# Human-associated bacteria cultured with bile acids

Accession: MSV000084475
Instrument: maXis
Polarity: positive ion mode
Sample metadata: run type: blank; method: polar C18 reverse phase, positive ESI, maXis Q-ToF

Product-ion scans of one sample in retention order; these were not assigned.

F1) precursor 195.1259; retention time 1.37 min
135.0440 100
107.0497 27
188.9252 24
136.0478 17
137.0495 11
145.0474 9
129.9875 8
170.9152 8
192.9125 8
155.9010 5
133.9249 4

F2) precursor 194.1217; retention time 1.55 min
135.0455 100
107.0499 60
151.0314 14
139.9461 11
111.9350 10
98.0589 10
126.0784 10
136.0751 10
178.1305 9
128.9896 9
132.9226 9
172.9381 7
190.9101 7
170.9162 7

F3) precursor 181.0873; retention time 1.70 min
97.9691 100
113.9618 28
95.9745 16
100.9304 14
131.9741 12
130.9666 10
106.0662 8
136.9594 8
126.9474 8
147.0462 7
92.0581 7
78.9532 7
98.9737 6
81.0691 6

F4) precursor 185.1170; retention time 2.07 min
97.9691 100
118.9418 19
131.9721 14
136.9507 12
100.9328 10
90.9453 9
159.9682 9
113.9604 6
132.9482 6
141.9594 6
115.9805 6
172.0165 6
116.9523 5
118.9651 5

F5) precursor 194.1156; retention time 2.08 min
107.0492 100
135.0447 69
132.9637 11
108.0520 10
132.9015 10
160.9108 10
175.9191 9
113.9426 9
147.0632 9
136.0476 8
144.9121 8
113.9635 7
154.9593 7
132.9264 7

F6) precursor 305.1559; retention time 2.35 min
305.1559 100
84.9596 11
248.9464 11
187.0239 10
110.0606 9
147.0322 9
229.9999 9
243.9045 9
222.8946 9
263.9012 9
294.3061 9
258.8650 8
168.9089 8
262.9844 8

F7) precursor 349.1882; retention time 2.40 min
220.0954 100
173.0457 96
218.8973 84
228.9059 79
220.9554 72
242.9466 66
164.0566 64
311.1871 64
140.0665 63
178.8854 63
233.0265 63
84.9629 60
191.0148 60
192.9582 58

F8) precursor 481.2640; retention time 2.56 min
481.2625 100
304.9865 13
356.9521 9
419.8091 8
294.0683 7
203.0326 6
251.1591 6
303.1427 6
337.2055 6
425.8398 6
331.2147 6
299.9781 6
136.9332 6
169.0987 6

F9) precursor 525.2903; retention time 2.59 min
525.2858 100
84.9614 12
190.9323 12
273.0600 12
293.9408 11
437.9098 10
350.9189 10
448.1691 10
336.9796 9
219.0619 9
390.8885 9
440.9730 8
503.1470 8
188.9180 8

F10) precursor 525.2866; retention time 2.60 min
525.2917 100
414.8395 16
289.9297 14
390.8676 14
88.0384 13
392.3490 13
159.0218 12
299.0994 11
344.7265 11
193.0580 11
137.0602 9
143.1142 9
469.8075 9
401.7288 9

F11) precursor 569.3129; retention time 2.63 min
569.3143 100
291.0392 11
231.1057 11
80.9465 10
268.8768 10
262.0683 9
329.8483 8
414.2972 8
84.0464 8
204.9134 8
405.3886 7
461.9940 7
308.7660 7
306.0537 7

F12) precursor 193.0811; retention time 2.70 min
107.0490 100
135.0434 97
136.0457 19
167.0284 15
125.9840 12
150.9166 12
100.9377 11
136.9373 11
161.9597 10
87.0003 10
98.0613 10
118.9145 9
171.0125 9
180.9073 9

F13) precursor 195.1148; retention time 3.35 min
135.0443 100
107.0502 68
108.0524 32
149.0613 13
152.9068 12
124.1166 11
100.9255 11
136.0488 11
169.1315 10
134.0929 9
152.9528 9
139.9759 9
191.0228 8

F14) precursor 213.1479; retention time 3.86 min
84.9591 100
206.9350 15
194.9493 14
155.0728 13
91.0550 11
136.9734 11
98.9747 10
131.9250 10
152.9422 9
123.0847 9
137.0935 9
185.9648 9
96.9380 8
201.0231 8

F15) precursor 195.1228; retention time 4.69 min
135.0445 100
107.0485 35
137.0512 12
94.9700 11
138.0241 11
141.1403 11
153.1351 10
91.0516 9
84.9602 9
118.0002 9
111.0139 8
139.0382 8
92.9016 7
125.9184 7

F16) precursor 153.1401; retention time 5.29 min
153.1383 100
84.0634 12
96.0824 11
133.9250 11
90.9465 11
99.9865 10
98.0830 10
96.9861 8
125.1039 8
90.9035 5

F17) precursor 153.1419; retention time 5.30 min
153.1390 100
84.9619 11
127.0865 10
151.1746 10
125.1073 8
108.0814 5
131.9734 4

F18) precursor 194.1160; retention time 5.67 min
135.0444 100
107.0505 60
194.1177 11
117.0117 11
79.0535 9
84.9589 9
108.0487 8
100.9399 8
192.0736 7
120.0797 6
158.9287 6
113.9635 6
107.9983 5

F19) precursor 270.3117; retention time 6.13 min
186.2221 100
187.2233 60
102.1262 44
230.1365 38
146.9059 36
189.9864 31
184.1925 30
221.0680 28
255.2522 28
153.9535 27
186.9873 25
239.0609 23
231.0623 21

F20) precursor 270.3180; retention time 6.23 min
270.3147 100
186.2219 42
242.9361 8
184.2066 8
102.0165 7
140.9563 6
105.0681 6
109.0652 5
178.8936 5
254.2469 4

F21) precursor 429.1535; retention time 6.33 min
90.9762 100
311.2994 33
226.9489 20
158.9639 14
299.2043 14
242.8480 13
429.1484 12
282.2579 12
151.0385 11
128.9542 10
256.8285 9
160.1160 9
333.0829 9
362.0444 8

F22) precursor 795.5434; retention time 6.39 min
795.5400 100
226.9528 27
158.9644 22
90.9724 14
280.8857 9
749.2316 9
334.0107 9
442.1641 9
579.1647 8
214.0399 8
475.0960 8
200.9550 8
234.0332 8
716.6684 8

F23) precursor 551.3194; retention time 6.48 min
551.3217 100
128.9550 11
261.0107 10
412.0175 8
351.1550 8
90.9750 8
500.3407 7
84.0638 7
280.8993 7
464.2200 7
277.9020 7
299.0689 6
359.2136 6
549.3859 6

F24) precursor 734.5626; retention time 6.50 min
184.0734 100
186.0939 18
226.9491 17
185.0736 17
200.9528 16
446.8493 14
346.2476 10
277.1381 10
445.2460 10
158.9711 10
265.9409 9
192.9228 9
367.2318 9
256.9625 9

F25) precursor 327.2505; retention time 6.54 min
327.2549 100
212.8702 12
165.1214 10
189.0470 7
294.2891 6
198.1380 6
184.8924 6
209.1552 5
186.8882 5
171.0908 4

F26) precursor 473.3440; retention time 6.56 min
473.3449 100
200.9525 10
471.3332 5
471.3615 4
369.2623 4
184.8923 4
233.1461 4
470.2797 4
415.2848 3
222.1201 3
438.2780 3
132.9849 3
288.9185 3
121.0261 3

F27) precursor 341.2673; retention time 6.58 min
341.2645 100
339.3417 12
184.8857 11
81.0358 7
184.0711 7
160.0341 6
77.0037 6
322.3204 6
324.3201 5

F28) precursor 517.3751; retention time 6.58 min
517.3706 100
119.0107 8
174.9480 8
346.0130 8
119.0854 7
378.1814 7
178.0901 7
284.8693 6
184.0713 6
214.2467 6
200.8584 5
268.9892 5
374.2214 5
405.2544 5

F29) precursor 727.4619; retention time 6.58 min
727.4648 100
226.9505 12
656.3430 12
542.4868 11
218.9046 11
252.8785 11
593.1455 10
124.0874 10
667.5250 10
724.4296 10
321.8754 9
169.0790 8
120.9877 8
174.9537 8

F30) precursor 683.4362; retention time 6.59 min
683.4341 100
128.9533 16
665.9909 9
254.9882 8
612.9634 8
272.9717 7
104.1047 7
158.9691 7
226.9526 7
255.1677 7
650.3922 7
285.0172 7
598.8784 6
680.4672 6

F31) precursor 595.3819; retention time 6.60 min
595.3782 100
509.2815 11
252.8800 9
200.9513 9
128.9545 6
159.1129 6
409.1055 5
268.9461 5
297.0840 5
155.0679 5
262.9155 5
127.0710 5
226.9516 4
321.2051 4

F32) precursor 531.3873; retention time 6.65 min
531.3902 100
158.9680 6
461.2744 4
200.9558 3
447.2498 3
529.3682 3
528.3213 3
529.2581 3
472.0385 3
287.1980 2
511.4309 2
477.0827 2
261.1003 2
263.1087 2

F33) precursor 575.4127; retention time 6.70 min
575.4115 100
174.9573 4
200.9510 4
284.8525 3
355.8504 2
503.2205 2
573.4062 2
311.8302 2
95.0831 2
314.8893 2
570.0594 2
186.8894 2
184.8816 2
437.1857 2

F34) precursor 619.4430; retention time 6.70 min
619.4384 100
540.0029 67
477.9978 26
558.0196 22
413.9811 11
125.9914 10
455.9826 9
331.9578 9
475.9908 8
457.9886 7
559.0174 5
287.9431 5
353.9600 5
237.9123 5

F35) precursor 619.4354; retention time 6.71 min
540.0054 100
619.4434 94
558.0193 39
477.9893 24
475.9906 22
413.9735 17
331.9588 16
393.9692 14
373.9652 13
291.9359 9
280.9008 9
311.9428 8
455.9717 8
229.9244 7

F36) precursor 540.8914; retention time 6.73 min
200.9537 100
284.2914 20
256.2626 17
225.0443 16
315.1951 15
226.9583 14
174.0817 9
343.2398 8
199.0965 8
207.0597 8
539.2985 7
363.2066 7
134.9999 6
345.9779 6

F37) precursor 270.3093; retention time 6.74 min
186.2236 100
187.2228 15
187.7798 13
102.1273 11
226.1649 8
142.1650 8

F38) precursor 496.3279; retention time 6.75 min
226.9503 100
158.9632 99
90.9765 86
496.3260 50
83.0590 19
283.2622 12
431.1068 12
205.0033 12
128.9516 11
494.4746 11
256.9638 10
239.0898 10
362.9334 9
312.8320 9

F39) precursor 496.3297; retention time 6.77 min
158.9639 100
226.9515 97
496.3293 66
90.9784 17
494.3419 16
362.9265 14
426.3262 11
185.8914 10
311.3034 10
184.8910 9
226.8749 8
203.0290 8
438.1956 7
443.3661 7

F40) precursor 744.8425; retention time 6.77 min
200.9528 100
184.0759 38
336.9315 24
404.9157 14
158.9651 14
226.9568 12
472.9019 9
336.8440 8
447.2720 7
103.0529 7
557.7250 7
81.0700 7
268.9449 6
355.6633 6

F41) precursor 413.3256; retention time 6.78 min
413.3229 100
343.2182 12
90.9792 12
348.0350 8
398.9616 8
181.0829 8
221.1287 8
338.1849 8
226.9556 7
321.3149 7
265.2696 6
411.3124 6
334.3034 6
344.2310 5

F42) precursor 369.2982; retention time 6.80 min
369.2997 100
140.0724 9
285.0027 9
143.0876 8
159.0002 7
145.0140 6
229.0040 6
184.8922 6
367.2205 6
299.0581 6
203.8967 5
167.0558 5
197.0611 5
199.0680 5

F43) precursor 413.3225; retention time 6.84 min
413.3252 100
119.0821 23
343.2175 23
90.9755 13
372.1631 7
157.1018 7
117.9555 7
226.1799 6
258.1236 5
370.3016 4
359.2566 4

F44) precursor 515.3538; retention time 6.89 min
515.3565 100
513.5111 15
184.8879 14
512.5135 11
128.9521 10
257.2745 9
233.0732 8
256.2656 8
416.3322 7
200.9598 7
320.1230 6
173.1394 6
275.2902 6
379.2408 6

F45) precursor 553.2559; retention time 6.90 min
553.2565 100
90.9727 11
158.9673 10
419.1828 9
551.3506 8
311.2939 7
550.6276 6
277.1385 5
282.8879 4
265.0458 4
98.0567 4
234.8861 4
200.2143 4
295.0158 4

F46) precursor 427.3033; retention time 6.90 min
427.3051 100
90.9765 96
158.9665 51
226.9510 24
182.9032 11
425.3302 10
167.1064 8
184.8910 8
242.9154 7
383.2552 7
176.9734 6
292.1593 6
378.1646 6
301.1024 6

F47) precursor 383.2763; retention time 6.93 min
383.2773 100
177.0094 5
237.1119 4
217.9548 4
279.1606 4
381.3172 4
167.1430 3
309.1380 3
308.1042 3
319.2120 2

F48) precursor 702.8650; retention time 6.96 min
226.9517 100
184.0732 20
362.9339 12
158.9628 11
90.9765 9
430.9088 5
200.9500 4
291.9016 3
301.2116 3

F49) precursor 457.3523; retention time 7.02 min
457.3536 100
184.8906 10
252.8780 8
80.9487 6
107.0888 6
455.2961 6
455.3289 6
185.8906 5
315.1502 4
166.9332 4
454.4357 4
207.1366 3
437.2288 3
164.9368 3
